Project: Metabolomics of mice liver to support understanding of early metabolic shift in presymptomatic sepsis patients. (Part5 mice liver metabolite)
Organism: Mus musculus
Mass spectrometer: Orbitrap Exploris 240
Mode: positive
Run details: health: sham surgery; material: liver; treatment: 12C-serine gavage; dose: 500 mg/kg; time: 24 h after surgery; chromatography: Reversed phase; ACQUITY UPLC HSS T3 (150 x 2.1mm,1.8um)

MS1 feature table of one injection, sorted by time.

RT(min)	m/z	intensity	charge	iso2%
14.61	334.308	1.4e5	-	-
14.61	253.180	8.0e4	-	-
14.61	257.247	7.5e4	-	-
14.61	489.315	6.9e4	-	-
14.61	513.416	6.7e4	-	-
14.61	422.311	6.5e4	-	-
14.62	631.392	8.9e4	-	-
14.62	213.185	7.5e4	-	-
14.62	97.101	7.0e4	-	-
14.62	233.175	6.9e4	-	-
14.63	543.842	7.4e4	-	-
14.63	470.812	7.2e4	-	-
14.64	129.048	6.0e4	-	-
14.65	472.780	6.4e4	-	-
14.66	549.507	6.4e4	-	-
14.67	237.221	6.6e4	-	-
14.69	89.964	7.2e4	-	-
14.70	591.496	6.2e4	-	-
14.71	308.280	6.6e4	-	-
14.71	93.070	6.6e4	-	-
14.71	190.988	6.6e4	-	-
14.73	565.855	7.0e4	-	-
14.73	489.315	6.5e4	-	-
14.73	555.354	6.2e4	-	-
14.74	229.143	6.4e4	-	-
14.74	336.311	6.2e4	-	-
14.74	361.222	6.0e4	-	-
14.75	469.296	7.6e4	-	-
14.75	197.117	7.1e4	-	-
14.75	285.206	6.8e4	-	-
14.76	595.372	6.5e4	-	-
14.77	225.185	6.3e4	-	-
14.78	518.813	7.1e4	-	-
14.79	543.841	8.5e4	-	-
14.81	380.301	6.8e4	-	-
14.81	123.055	6.3e4	-	-
14.82	412.378	2.4e5	1	-
14.82	88.087	6.2e4	-	-
14.83	148.977	6.6e4	-	-
14.83	521.829	6.1e4	-	-
14.84	70.073	6.5e4	-	-
14.86	192.008	7.4e4	-	-
14.86	106.086	6.8e4	-	-
14.86	397.272	6.5e4	-	-
14.86	472.780	6.3e4	-	-
14.87	380.337	7.5e4	-	-
14.87	265.253	6.3e4	-	-
14.88	242.212	8.2e4	-	-
14.88	305.245	7.8e4	-	-
14.88	610.184	7.1e4	-	-
14.88	267.158	6.3e4	-	-
14.89	513.416	7.4e4	-	-
14.89	119.086	6.8e4	-	-
14.90	291.195	7.9e4	-	-
14.90	88.022	7.1e4	-	-
14.90	196.126	6.5e4	-	-
14.93	628.195	3.1e5	-	-
14.94	549.507	6.4e4	-	-
